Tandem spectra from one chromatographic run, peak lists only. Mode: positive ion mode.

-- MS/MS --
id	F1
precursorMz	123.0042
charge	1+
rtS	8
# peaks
60.9355 23;
60.9869 22;
62.9815 26;
64.9953 23;
75.0025 58;
76.9985 92;
86.9551 21;
92.9915 30;
95.0073 79;
104.9591 100

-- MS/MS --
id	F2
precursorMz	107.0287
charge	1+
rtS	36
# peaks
56.9633 17;
58.9662 30;
59.0070 86;
60.9849 81;
70.9802 75;
75.0016 100;
78.9832 37;
78.9932 25;
88.9529 86;
89.0149 10

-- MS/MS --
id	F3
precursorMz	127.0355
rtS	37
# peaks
70.9803 8;
76.9297 3;
82.9482 4;
88.9890 2;
95.0077 22;
95.0435 1;
109.0253 58;
109.0673 1;
109.9620 1;
127.0357 100

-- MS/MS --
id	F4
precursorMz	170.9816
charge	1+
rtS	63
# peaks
93.0169 6;
104.9585 10;
108.9411 35;
120.9541 15;
122.9661 100;
138.9638 17;
138.9770 7;
140.9688 86;
142.9508 4;
152.9794 53

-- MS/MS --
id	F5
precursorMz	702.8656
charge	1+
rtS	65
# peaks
90.9767 10;
158.9636 16;
226.9520 100;
227.0048 1;
227.9549 2;
294.9398 9;
362.9270 26;
363.9272 2;
430.9159 12;
498.9037 4

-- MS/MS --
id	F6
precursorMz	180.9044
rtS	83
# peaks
83.0220 15;
103.9383 1;
180.9042 100

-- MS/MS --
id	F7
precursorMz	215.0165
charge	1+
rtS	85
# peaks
66.0723 25;
168.9462 52;
174.0936 37;
215.0150 100

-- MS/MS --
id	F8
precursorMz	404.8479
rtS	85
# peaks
143.1889 2;
170.9620 5;
212.8351 11;
212.9052 1;
307.0217 10;
312.7778 2;
366.8182 8;
386.8351 11;
404.8501 100

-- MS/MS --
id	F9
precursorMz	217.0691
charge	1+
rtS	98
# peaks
98.9181 43;
162.9032 14;
180.9003 16;
217.0679 100

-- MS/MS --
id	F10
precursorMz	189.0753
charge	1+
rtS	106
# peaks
58.9588 81;
62.9907 26;
80.9497 31;
101.0814 25;
120.9518 100;
142.9461 69;
152.8989 40;
152.9481 71;
152.9817 36;
170.8727 27

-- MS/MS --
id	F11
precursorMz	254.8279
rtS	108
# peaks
80.9476 14;
82.9414 6;
138.9059 6;
196.8642 24;
216.8747 10;
218.8699 6;
236.9160 12;
236.9394 10;
237.8699 7;
254.8253 100

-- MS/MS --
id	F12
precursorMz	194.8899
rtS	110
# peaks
87.8812 1;
98.0211 13;
135.0030 81;
135.0454 2;
140.1365 6;
162.9929 15;
176.9481 10;
194.8892 100

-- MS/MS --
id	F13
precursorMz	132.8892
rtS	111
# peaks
88.9688 100;
90.0527 7;
90.0665 25;
100.9325 21;
101.0073 38;
101.1171 5;
110.9591 7;
114.9865 67;
115.0491 55;
132.8888 47

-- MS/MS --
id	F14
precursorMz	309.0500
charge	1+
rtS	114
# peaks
80.9477 10;
100.9905 8;
128.9861 93;
135.0041 57;
145.0161 12;
155.0031 5;
173.0120 100;
174.9941 19;
210.9854 5;
219.0161 27

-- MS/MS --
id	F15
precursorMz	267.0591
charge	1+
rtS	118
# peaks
58.9600 67;
80.9491 27;
104.9933 34;
130.9897 41;
164.9281 33;
174.0109 17;
177.1928 19;
230.9363 51;
248.9427 76;
267.0623 100

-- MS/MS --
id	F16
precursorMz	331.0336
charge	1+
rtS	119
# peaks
128.9852 16;
150.9722 48;
168.9806 34;
180.9039 18;
194.9324 16;
232.9671 20;
240.9121 14;
241.0033 100;
252.9119 15;
258.9259 27

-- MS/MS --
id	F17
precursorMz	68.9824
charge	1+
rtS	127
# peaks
68.9810 100;
68.9985 62

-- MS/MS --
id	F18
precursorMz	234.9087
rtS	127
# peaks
80.9478 2;
136.0658 14;
136.9340 27;
161.0692 19;
196.8929 9;
196.9718 9;
202.8743 7;
216.8959 21;
216.9349 1;
234.9091 100

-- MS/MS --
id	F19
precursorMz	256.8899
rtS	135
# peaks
80.9467 18;
82.9435 8;
159.0234 5;
198.8650 7;
210.9830 10;
220.8518 7;
238.8361 5;
238.8686 10;
238.9123 4;
256.8911 100

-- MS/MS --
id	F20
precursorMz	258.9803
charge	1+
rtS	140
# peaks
71.0860 13;
90.9751 10;
132.9869 6;
142.9479 13;
147.9130 13;
154.9693 100;
193.0445 9;
204.9086 13;
222.9528 9;
226.9801 7

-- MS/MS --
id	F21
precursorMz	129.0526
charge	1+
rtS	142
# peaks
55.0179 5;
56.9653 16;
57.0127 5;
68.9967 100;
74.9320 5;
84.0426 4;
87.0052 6;
100.9882 5;
111.0071 14;
129.0505 7

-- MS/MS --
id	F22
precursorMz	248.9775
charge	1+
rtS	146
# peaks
56.9642 11;
80.9486 100;
98.9767 12;
124.9913 23;
126.9703 21;
150.9732 7;
160.9881 8;
196.8854 7;
198.9356 8;
216.9919 9

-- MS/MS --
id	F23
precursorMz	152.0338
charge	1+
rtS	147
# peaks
58.0639 77;
59.0727 100;
109.0504 37;
135.0266 44

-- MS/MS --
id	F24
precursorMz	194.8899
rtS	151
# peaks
98.9839 23;
99.0368 1;
130.9656 8;
149.0079 10;
149.0401 1;
167.9174 17;
167.9447 2;
174.9744 13;
176.8695 6;
194.8906 100

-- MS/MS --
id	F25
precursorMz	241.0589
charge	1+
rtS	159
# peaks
61.0395 46;
83.0489 8;
84.9560 3;
113.0218 7;
142.9485 27;
154.8919 6;
172.9357 5;
181.0258 100;
181.9020 5;
202.9059 11

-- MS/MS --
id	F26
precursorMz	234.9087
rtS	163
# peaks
136.9299 9;
143.0198 9;
184.8283 11;
198.8720 10;
202.8764 9;
202.9863 15;
216.8550 19;
216.8962 11;
216.9368 21;
234.9103 100

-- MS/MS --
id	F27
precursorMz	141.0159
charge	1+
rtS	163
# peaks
63.9422 32;
75.0035 41;
76.9310 60;
80.9483 86;
91.1011 12;
95.0060 60;
96.9956 15;
122.9899 100

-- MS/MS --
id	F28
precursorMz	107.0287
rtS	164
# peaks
60.9361 7;
74.9295 26;
75.0018 5;
77.0167 13;
78.9507 2;
78.9948 6;
88.9523 16;
89.0004 1;
107.0285 100

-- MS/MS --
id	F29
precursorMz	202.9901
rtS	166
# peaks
82.9438 6;
110.9731 5;
138.9636 10;
156.9811 99;
170.9699 6;
174.9247 10;
174.9906 5;
176.0429 3;
185.0078 8;
202.9872 100

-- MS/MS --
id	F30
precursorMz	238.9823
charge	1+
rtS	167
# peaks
120.9527 80;
120.9680 100;
170.8477 25;
192.9790 65;
193.0196 34;
200.9205 25;
206.8837 31;
220.9125 39;
220.9686 51;
230.8708 63

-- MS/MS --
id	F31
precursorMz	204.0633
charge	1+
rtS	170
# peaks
71.0508 100;
84.9602 80;
85.0305 38;
117.0565 83;
127.0859 26;
134.0826 50;
140.0254 9;
158.1302 75;
198.9684 19;
204.0604 42

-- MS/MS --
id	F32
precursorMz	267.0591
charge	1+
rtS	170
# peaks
84.0428 42;
136.9305 100;
148.0153 21;
155.0307 22;
184.8326 22;
186.9525 21;
212.9460 26;
220.8872 25;
234.9047 31;
248.8825 22

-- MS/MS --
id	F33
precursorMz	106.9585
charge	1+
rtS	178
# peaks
51.0209 6;
59.0064 59;
60.9868 14;
74.9312 100;
75.0020 87;
75.0273 12;
77.0183 44;
88.9515 39;
88.9830 7;
89.0181 31

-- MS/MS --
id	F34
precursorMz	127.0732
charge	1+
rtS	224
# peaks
64.9972 49;
75.0034 32;
76.9982 93;
79.0138 100;
84.0817 17;
84.9599 19;
89.0164 20;
92.9919 23;
95.0089 64;
118.9198 17

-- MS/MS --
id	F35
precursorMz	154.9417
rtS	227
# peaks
74.9285 9;
90.9022 4;
96.9622 9;
122.9297 29;
123.0030 100;
123.0421 6;
136.8864 3;
136.9323 55;
138.9271 11;
154.9431 12

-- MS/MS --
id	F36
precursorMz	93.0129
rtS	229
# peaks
60.9491 1;
74.9320 10;
75.0021 15;
75.0326 1;
78.9244 3;
84.9594 3;
93.0129 100

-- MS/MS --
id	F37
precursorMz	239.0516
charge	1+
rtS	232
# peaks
84.9600 69;
100.0364 25;
118.9854 24;
124.9080 34;
143.0406 100;
163.8903 25;
176.9458 26;
179.0166 49;
183.9370 17;
220.9267 46

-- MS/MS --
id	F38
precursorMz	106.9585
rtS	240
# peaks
59.0074 11;
74.9316 100;
75.0009 18;
77.0172 12;
78.9235 5;
83.9867 5;
88.9519 14;
89.0199 5;
97.9595 15;
106.9575 31

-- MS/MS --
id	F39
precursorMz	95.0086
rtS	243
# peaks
58.9705 14;
58.9868 3;
67.0405 11;
67.0607 1;
75.0004 7;
76.9268 3;
76.9643 9;
76.9969 25;
92.9929 16;
95.0074 100

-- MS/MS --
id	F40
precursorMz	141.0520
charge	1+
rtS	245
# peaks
75.0030 36;
76.9271 100;
79.0146 32;
82.9439 44;
90.9779 15;
95.0478 41;
97.0610 74;
99.0521 27;
109.0217 24;
122.9466 26

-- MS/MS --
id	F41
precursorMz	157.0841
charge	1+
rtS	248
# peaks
55.0541 49;
56.9632 31;
59.0115 52;
60.9512 67;
74.9316 84;
92.8978 100;
100.9336 55;
129.1026 77;
138.9633 51;
157.0877 76

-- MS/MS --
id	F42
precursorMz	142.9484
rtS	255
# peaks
61.0386 6;
76.9242 4;
83.0214 18;
110.9798 7;
124.9371 4;
124.9761 8;
124.9904 5;
125.0620 16;
126.9562 4;
142.9486 100

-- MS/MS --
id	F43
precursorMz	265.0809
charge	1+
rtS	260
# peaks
122.0744 89;
140.9289 100;
149.0325 33;
157.8983 51;
173.0960 62;
188.9663 40;
196.8717 74;
220.1307 63;
226.9054 62;
228.9675 56

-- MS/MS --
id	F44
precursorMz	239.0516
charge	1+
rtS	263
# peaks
82.9785 12;
100.0373 11;
118.9865 8;
127.0357 8;
136.9269 11;
143.0410 100;
160.8804 8;
179.0204 35;
188.9416 14;
232.8597 10

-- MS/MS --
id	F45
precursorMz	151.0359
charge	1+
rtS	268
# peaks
73.0027 17;
86.9593 23;
88.9990 41;
90.9008 11;
103.0131 100;
118.9201 11;
119.0088 33;
119.9274 18;
133.0266 52;
151.0331 11

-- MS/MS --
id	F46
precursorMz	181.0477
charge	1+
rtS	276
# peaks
84.9603 100;
85.0073 7;
88.9522 9;
116.9320 17;
116.9772 6;
121.0082 10;
134.9417 40;
144.9265 7;
162.9320 8;
174.8743 6

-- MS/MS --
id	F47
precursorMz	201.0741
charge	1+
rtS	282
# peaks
74.0614 23;
80.9468 22;
84.9583 9;
94.9967 8;
112.0752 5;
122.9518 11;
123.1118 8;
136.9310 80;
156.1342 5;
201.0729 100

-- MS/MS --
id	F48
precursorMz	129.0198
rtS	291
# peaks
56.9427 35;
84.9599 100;
85.0222 12;
97.0039 57;
100.9299 32;
100.9888 25;
109.0255 56;
111.0429 29;
111.0820 21;
112.9600 27

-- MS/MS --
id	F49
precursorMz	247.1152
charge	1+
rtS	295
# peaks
61.0393 15;
84.9600 13;
140.9177 24;
152.8626 13;
162.9828 12;
170.9255 17;
184.9374 11;
196.8576 28;
215.0896 100;
247.1168 19

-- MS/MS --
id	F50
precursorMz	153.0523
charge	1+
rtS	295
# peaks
56.9656 47;
72.9856 38;
84.9571 40;
88.9520 100;
90.9954 65;
105.0096 40;
120.9502 63;
121.0023 49;
132.9582 42;
136.0401 71

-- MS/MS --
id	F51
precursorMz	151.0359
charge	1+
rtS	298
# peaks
65.0381 23;
84.9585 20;
86.9569 63;
88.9977 29;
103.0124 46;
107.0153 24;
113.0142 20;
116.9650 12;
132.9804 25;
133.0265 100

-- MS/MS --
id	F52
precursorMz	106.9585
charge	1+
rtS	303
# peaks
56.9650 5;
59.0065 15;
60.9864 6;
70.9804 9;
74.9312 100;
75.0026 73;
77.0178 16;
79.0532 9;
88.9531 15;
89.0179 23

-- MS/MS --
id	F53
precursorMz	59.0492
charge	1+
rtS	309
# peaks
58.0648 8;
58.8561 3;
58.9532 30;
59.0493 100;
59.0776 1;
59.0910 2;
59.3791 1

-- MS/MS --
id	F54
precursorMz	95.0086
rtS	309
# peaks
75.0017 17;
76.9269 12;
76.9963 19;
92.9929 38;
95.0089 100

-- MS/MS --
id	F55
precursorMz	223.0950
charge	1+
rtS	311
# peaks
74.9314 23;
84.9589 17;
125.0236 48;
156.9138 24;
172.9402 32;
191.9689 29;
204.9063 31;
205.0849 25;
208.8851 22;
223.0967 100

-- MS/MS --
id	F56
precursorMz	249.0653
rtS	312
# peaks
183.0096 13;
185.0071 9;
189.0467 26;
198.8511 7;
203.0569 25;
212.8912 16;
216.9145 18;
230.9560 16;
232.9563 20;
249.0656 100

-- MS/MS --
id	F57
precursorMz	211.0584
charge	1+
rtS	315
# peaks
56.9628 29;
73.9441 17;
84.9607 100;
94.9593 19;
124.9897 40;
160.9178 22;
164.9666 43;
166.9393 21;
169.9129 20;
192.9401 49

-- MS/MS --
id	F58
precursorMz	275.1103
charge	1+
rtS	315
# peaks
84.9601 8;
110.9737 5;
163.0316 5;
185.0152 5;
185.0599 10;
197.1235 7;
203.9498 7;
225.9431 13;
231.0848 26;
275.1126 100

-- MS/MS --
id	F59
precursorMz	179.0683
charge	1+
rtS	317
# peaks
83.0085 22;
84.9597 100;
100.0360 29;
100.9892 23;
116.9945 39;
118.9853 67;
119.0038 23;
131.0173 23;
137.9166 23;
146.9357 22

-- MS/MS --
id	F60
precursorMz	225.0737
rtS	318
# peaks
117.9326 2;
137.0559 2;
188.9048 2;
192.9382 23;
196.9254 5;
206.9425 2;
206.9594 3;
215.9351 4;
216.9114 5;
225.0737 100

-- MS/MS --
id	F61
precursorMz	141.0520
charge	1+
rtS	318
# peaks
72.9368 30;
76.9283 100;
79.0139 27;
90.9038 23;
92.9907 20;
94.9593 24;
96.9643 27;
109.0249 40;
122.9448 39;
122.9935 23

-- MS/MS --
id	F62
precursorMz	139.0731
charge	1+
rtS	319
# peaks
68.9955 15;
74.9309 100;
86.0012 10;
89.0169 21;
91.0299 17;
92.9487 15;
120.9540 22;
121.0048 12;
121.0737 13;
134.9430 22

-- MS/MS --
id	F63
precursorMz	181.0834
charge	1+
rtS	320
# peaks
84.9602 100;
100.0345 13;
108.0435 7;
116.9298 6;
121.0049 6;
123.0416 19;
133.0076 15;
134.9432 15;
162.9049 6;
162.9427 13

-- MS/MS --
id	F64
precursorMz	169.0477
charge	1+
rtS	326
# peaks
92.9986 8;
103.0136 9;
112.9528 9;
118.9209 89;
119.0077 13;
121.0149 6;
122.9531 14;
125.0261 13;
129.9800 7;
136.9316 100

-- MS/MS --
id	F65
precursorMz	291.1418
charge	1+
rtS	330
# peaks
157.0849 57;
189.0742 9;
220.8842 8;
226.8271 6;
226.8844 5;
227.0048 5;
259.1162 100;
260.1226 8;
272.9380 5;
291.1427 32

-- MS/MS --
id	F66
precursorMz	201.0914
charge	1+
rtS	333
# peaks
84.9605 9;
118.9204 26;
122.9480 9;
130.8868 9;
135.0252 8;
136.9310 100;
137.0277 7;
140.9234 10;
164.9635 13;
168.9529 10

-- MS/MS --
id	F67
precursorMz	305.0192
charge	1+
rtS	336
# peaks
84.9980 12;
150.9702 26;
169.0181 32;
197.0124 79;
198.9890 12;
215.0254 16;
250.8756 7;
261.1320 9;
273.0929 8;
287.1287 100

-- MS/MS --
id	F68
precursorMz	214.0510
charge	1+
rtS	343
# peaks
58.0618 37;
71.0502 32;
96.9233 33;
112.9521 28;
118.9215 39;
122.0600 38;
134.9380 36;
136.9339 28;
151.9258 92;
177.9790 100

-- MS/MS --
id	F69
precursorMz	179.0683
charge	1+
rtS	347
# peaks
58.9608 60;
84.9606 100;
101.0007 40;
118.0114 42;
131.0105 80;
151.0412 42;
160.9363 81;
160.9705 57;
161.0160 52;
179.0670 36

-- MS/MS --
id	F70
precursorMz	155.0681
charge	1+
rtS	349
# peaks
65.0000 18;
75.0006 18;
90.9030 41;
92.9924 33;
95.0077 100;
106.9551 17;
118.9204 53;
122.9298 22;
123.0031 17;
136.9316 22

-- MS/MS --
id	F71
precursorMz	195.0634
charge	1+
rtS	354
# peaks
84.9605 100;
118.9463 17;
122.9679 13;
136.0732 15;
142.9485 15;
144.9207 12;
148.9587 15;
162.9528 13;
176.9493 11;
177.0303 19

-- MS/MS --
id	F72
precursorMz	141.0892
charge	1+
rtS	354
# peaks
60.9566 28;
65.0373 100;
65.0528 14;
65.0739 7;
76.9283 67;
79.0129 95;
96.9232 24;
108.9268 43;
109.0057 34;
141.0899 53

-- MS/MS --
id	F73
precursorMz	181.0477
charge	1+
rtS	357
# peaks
70.9781 10;
74.9289 8;
84.9596 100;
116.9320 18;
116.9778 12;
121.0075 6;
134.9411 28;
136.9278 6;
150.9645 6;
153.9212 6

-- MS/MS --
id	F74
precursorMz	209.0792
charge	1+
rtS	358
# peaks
68.9741 22;
84.9607 15;
121.0598 36;
121.9893 34;
123.0438 21;
172.9544 35;
176.9620 19;
209.0803 100

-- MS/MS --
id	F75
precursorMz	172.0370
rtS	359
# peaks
104.9585 2;
116.9575 12;
134.9426 8;
141.0013 4;
146.9474 11;
154.0323 4;
154.9730 6;
155.9191 7;
162.9399 6;
172.0367 100

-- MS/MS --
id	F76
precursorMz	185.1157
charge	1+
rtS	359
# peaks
104.9555 35;
120.9537 82;
120.9832 23;
122.9684 57;
136.9849 100;
148.9610 21;
152.9797 73;
166.9989 50;
169.9042 26;
185.1163 34

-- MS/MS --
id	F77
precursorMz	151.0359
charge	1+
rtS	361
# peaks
60.9875 10;
74.9285 15;
83.0093 19;
84.9596 13;
86.9609 13;
88.9986 32;
103.0158 100;
109.9408 28;
109.9603 12;
133.0264 37

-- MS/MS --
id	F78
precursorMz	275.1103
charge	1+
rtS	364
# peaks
84.9577 32;
99.0459 18;
128.0708 19;
200.8749 15;
206.9300 25;
224.9071 22;
225.8592 30;
231.8968 30;
243.0851 100;
275.1088 68

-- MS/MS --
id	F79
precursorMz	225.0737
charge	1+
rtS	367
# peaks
149.9637 53;
150.9329 40;
156.9534 69;
160.9364 100;
174.9611 39;
180.9785 47;
190.9059 78;
192.9365 55;
192.9852 36;
193.0775 61

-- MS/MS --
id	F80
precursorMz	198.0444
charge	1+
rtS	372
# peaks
58.0659 11;
84.9600 100;
103.9707 9;
122.9704 9;
140.1415 11;
152.0366 25;
154.8658 14;
168.0993 18;
183.1860 9;
198.0434 47

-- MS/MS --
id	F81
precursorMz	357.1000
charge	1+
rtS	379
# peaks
141.0436 2;
145.0168 4;
180.8999 1;
189.0439 3;
215.0565 2;
233.0700 11;
259.0857 3;
277.0959 14;
296.1061 1;
321.1227 100

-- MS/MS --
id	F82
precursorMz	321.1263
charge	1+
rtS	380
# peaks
115.0084 14;
145.0161 16;
189.0431 50;
215.0588 23;
233.0715 100;
259.0877 17;
277.0952 52;
284.8802 11;
303.1451 32;
321.1302 69

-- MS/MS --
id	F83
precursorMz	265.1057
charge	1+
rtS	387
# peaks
67.0156 34;
112.0494 41;
144.9800 24;
158.9946 35;
166.8998 46;
196.8764 27;
201.0529 39;
204.8912 30;
238.8692 24;
265.1030 100

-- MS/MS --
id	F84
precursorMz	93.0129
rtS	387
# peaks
60.9487 5;
68.9836 4;
70.9516 11;
74.9317 18;
75.0006 8;
84.9561 2;
87.0309 1;
90.9986 9;
93.0131 100

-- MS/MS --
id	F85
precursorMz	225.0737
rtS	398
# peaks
58.9588 3;
61.0117 5;
174.9613 3;
192.9086 3;
192.9422 21;
193.0073 4;
199.8902 3;
206.9191 3;
207.0666 5;
225.0737 100

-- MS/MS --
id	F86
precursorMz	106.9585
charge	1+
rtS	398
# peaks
59.0078 74;
71.0703 7;
74.9315 100;
75.0018 78;
77.0178 45;
78.9207 8;
84.9586 8;
88.9524 34;
89.0174 24;
93.0107 11

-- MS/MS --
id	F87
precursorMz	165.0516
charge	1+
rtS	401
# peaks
86.9524 29;
88.9683 100;
98.9542 17;
100.9323 32;
101.0102 27;
103.0137 33;
117.0303 36;
132.9024 15;
132.9588 17;
146.9595 34

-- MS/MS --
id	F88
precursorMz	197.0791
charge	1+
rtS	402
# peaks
98.9835 18;
117.0285 24;
118.9199 17;
146.9399 39;
146.9609 58;
147.9062 36;
150.9714 30;
161.0160 34;
171.9272 33;
197.0766 100

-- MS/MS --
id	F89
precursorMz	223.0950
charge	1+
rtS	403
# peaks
55.9343 42;
56.9630 46;
84.9580 52;
138.9991 38;
170.9005 36;
172.9351 100;
172.9537 62;
177.1022 76;
190.9646 93;
223.0973 94

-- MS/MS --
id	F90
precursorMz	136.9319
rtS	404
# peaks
89.9109 1;
90.9477 4;
101.0077 4;
106.9418 3;
106.9726 3;
108.9889 4;
118.9196 14;
119.0094 13;
127.9645 1;
136.9310 100

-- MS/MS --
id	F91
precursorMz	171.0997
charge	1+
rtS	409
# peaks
74.9317 17;
90.9936 32;
120.9543 18;
121.0055 57;
122.9702 100;
123.9706 16;
135.0205 25;
138.9645 38;
152.9779 58;
160.9358 14

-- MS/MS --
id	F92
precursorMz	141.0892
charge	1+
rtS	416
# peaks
56.9668 7;
59.0071 28;
76.9272 100;
76.9998 35;
79.0136 22;
82.0505 7;
85.0650 5;
108.9541 15;
108.9746 14;
109.0260 12

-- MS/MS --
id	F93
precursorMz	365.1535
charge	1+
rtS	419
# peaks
166.1210 7;
189.0429 10;
204.8853 11;
233.0694 13;
252.0757 9;
277.0919 12;
321.1189 9;
333.1541 9;
347.1653 10;
365.1545 100

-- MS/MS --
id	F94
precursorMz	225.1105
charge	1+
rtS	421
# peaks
84.9606 66;
111.0067 13;
122.9937 16;
147.0414 35;
156.9531 9;
157.0577 11;
178.9153 24;
192.9364 31;
206.9695 26;
225.1119 100

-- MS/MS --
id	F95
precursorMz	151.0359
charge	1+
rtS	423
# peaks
60.9865 12;
73.0265 12;
84.9596 16;
86.9564 43;
91.0565 13;
93.0028 13;
103.0142 100;
119.0085 21;
121.0127 14;
133.0232 16

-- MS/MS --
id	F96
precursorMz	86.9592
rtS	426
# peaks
56.9619 10;
58.9532 54;
58.9806 1;
68.9819 72;
69.0704 7;
86.9580 100

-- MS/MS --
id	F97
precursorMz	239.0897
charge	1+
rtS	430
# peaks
84.9596 54;
130.8869 79;
138.9807 78;
173.9287 74;
174.9129 60;
188.9321 71;
192.8666 96;
193.0819 100;
220.9032 37;
239.0886 72

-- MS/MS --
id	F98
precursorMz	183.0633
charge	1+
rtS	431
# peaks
69.0443 21;
84.9590 27;
93.0160 19;
103.0139 38;
118.9230 46;
118.9635 21;
132.9038 25;
133.0240 26;
136.9306 100;
162.9447 16

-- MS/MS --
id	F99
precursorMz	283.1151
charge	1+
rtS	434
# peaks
138.9624 11;
163.0025 12;
177.1620 11;
186.9495 13;
195.1009 25;
204.8664 10;
222.9251 13;
225.1139 14;
265.1022 19;
283.1162 100

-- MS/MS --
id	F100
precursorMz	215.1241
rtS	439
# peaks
136.9297 14;
162.9594 14;
182.8824 4;
182.9374 34;
182.9638 16;
187.9410 8;
196.8963 7;
196.9815 14;
213.2654 4;
215.1272 100

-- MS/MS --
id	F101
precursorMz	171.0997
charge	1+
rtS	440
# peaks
90.9923 16;
92.9782 22;
93.0187 26;
104.9602 56;
106.9801 27;
120.9535 52;
121.0034 75;
122.9686 100;
126.9521 33;
138.9594 16

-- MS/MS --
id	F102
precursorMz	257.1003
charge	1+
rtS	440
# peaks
84.9601 29;
96.9227 20;
132.8847 17;
161.0939 11;
167.0407 12;
174.8750 31;
192.9418 7;
210.8617 15;
213.2404 7;
257.0985 100

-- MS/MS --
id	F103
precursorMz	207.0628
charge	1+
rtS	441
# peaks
83.0488 74;
84.9596 97;
132.8829 59;
148.9563 100;
156.9702 66;
163.0733 40;
166.8619 58;
174.9389 85;
174.9622 45;
177.0245 36

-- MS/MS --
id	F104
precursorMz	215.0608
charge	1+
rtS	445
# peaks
84.9598 100;
111.0118 10;
113.0966 38;
136.9305 76;
140.9192 95;
169.0510 14;
170.9297 12;
179.9138 12;
182.9342 14;
182.9505 17

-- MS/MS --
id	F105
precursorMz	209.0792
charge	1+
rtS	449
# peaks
84.9611 100;
112.9653 74;
121.9876 98;
130.9906 36;
132.9732 66;
150.9428 22;
163.0256 90;
164.9111 49;
172.9315 42;
209.0802 53

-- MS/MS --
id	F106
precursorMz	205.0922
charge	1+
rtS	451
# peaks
124.9638 20;
135.9080 24;
139.0497 20;
145.0160 26;
154.9754 73;
161.0646 92;
172.9832 22;
183.0800 41;
189.0434 35;
205.0903 100

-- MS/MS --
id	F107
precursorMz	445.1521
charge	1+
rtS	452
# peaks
233.0702 12;
260.0917 5;
277.0956 4;
303.1082 4;
312.3007 3;
321.1180 6;
344.8774 3;
365.1489 13;
409.1751 100;
410.1695 3

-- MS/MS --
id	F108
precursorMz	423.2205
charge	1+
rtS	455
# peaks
233.0712 4;
274.9310 3;
321.1201 6;
337.8049 4;
345.9261 3;
351.1638 3;
365.1456 3;
366.7374 4;
391.1953 41;
423.2207 100

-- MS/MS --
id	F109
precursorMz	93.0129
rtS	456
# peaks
60.9490 2;
60.9845 4;
69.9537 2;
75.0023 27;
78.9638 4;
84.9604 2;
84.9721 1;
90.9956 5;
93.0126 100

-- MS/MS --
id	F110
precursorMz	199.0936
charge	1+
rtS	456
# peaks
67.0541 34;
74.9314 35;
84.9601 100;
134.9414 51;
138.9639 37;
150.9984 28;
157.9082 33;
166.9595 33;
180.9161 27;
199.0943 42

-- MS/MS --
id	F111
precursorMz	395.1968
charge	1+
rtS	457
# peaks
155.0684 16;
175.0552 9;
186.0894 13;
195.0655 9;
251.0860 13;
277.0922 11;
286.8177 10;
350.8372 10;
377.1189 12;
377.1794 100

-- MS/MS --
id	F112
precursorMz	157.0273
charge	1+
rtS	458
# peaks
59.9535 54;
83.0480 57;
84.9564 95;
92.9015 66;
92.9495 74;
92.9755 100;
95.0071 66;
115.9351 46;
120.9502 73;
142.9373 56

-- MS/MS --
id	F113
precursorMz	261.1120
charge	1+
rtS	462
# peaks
98.9766 65;
119.0112 56;
136.9282 88;
189.9275 100;
192.8730 72;
196.9395 69;
197.0679 62;
206.8938 84;
224.9862 56;
243.2121 57

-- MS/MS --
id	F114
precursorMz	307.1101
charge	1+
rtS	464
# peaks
85.0268 8;
87.0419 6;
159.0333 19;
173.0358 6;
174.8779 6;
182.8969 6;
203.0598 27;
210.8318 5;
220.8791 6;
307.1075 100

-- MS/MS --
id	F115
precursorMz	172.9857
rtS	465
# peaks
124.9630 6;
129.0219 6;
140.9801 7;
141.0042 16;
144.9579 9;
149.9384 8;
154.9070 7;
154.9781 34;
155.1033 6;
172.9866 100

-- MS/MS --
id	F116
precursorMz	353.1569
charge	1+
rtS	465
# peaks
167.0683 9;
191.0678 5;
209.0804 36;
211.0424 5;
247.1284 31;
252.8694 6;
265.1411 47;
272.0098 7;
316.9285 5;
353.1565 100

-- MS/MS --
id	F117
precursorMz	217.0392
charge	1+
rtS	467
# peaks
56.9662 19;
84.9590 100;
143.0401 19;
152.9794 29;
154.9753 12;
156.8927 28;
166.9940 14;
168.9834 12;
180.9716 21;
198.9823 11

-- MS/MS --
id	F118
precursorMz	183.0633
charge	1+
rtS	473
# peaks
107.0849 9;
108.9618 17;
118.9248 28;
118.9657 12;
132.9609 21;
133.0261 22;
136.9313 100;
138.9131 14;
150.9481 39;
150.9896 10

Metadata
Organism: Mus musculus
Acquired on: 6545 Q-TOF LC/MS
Preparation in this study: BALF extracted with chloroform-methanol-water (1:3:1); LC-MS/MS on Agilent 6545 Q-TOF, Poroshell 120 SB-C18 column (2.1 x 100 mm, 2.7 um), positive electrospray.
Sample: material: bronchoalveolar lavage fluid; extract: chloroform-methanol-water (1:3:1); latitude and longitude as deposited: 40.00 N, 83.02 W; health: ARDS (acute respiratory distress syndrome); treatment: LPS, no vesicle treatment
Data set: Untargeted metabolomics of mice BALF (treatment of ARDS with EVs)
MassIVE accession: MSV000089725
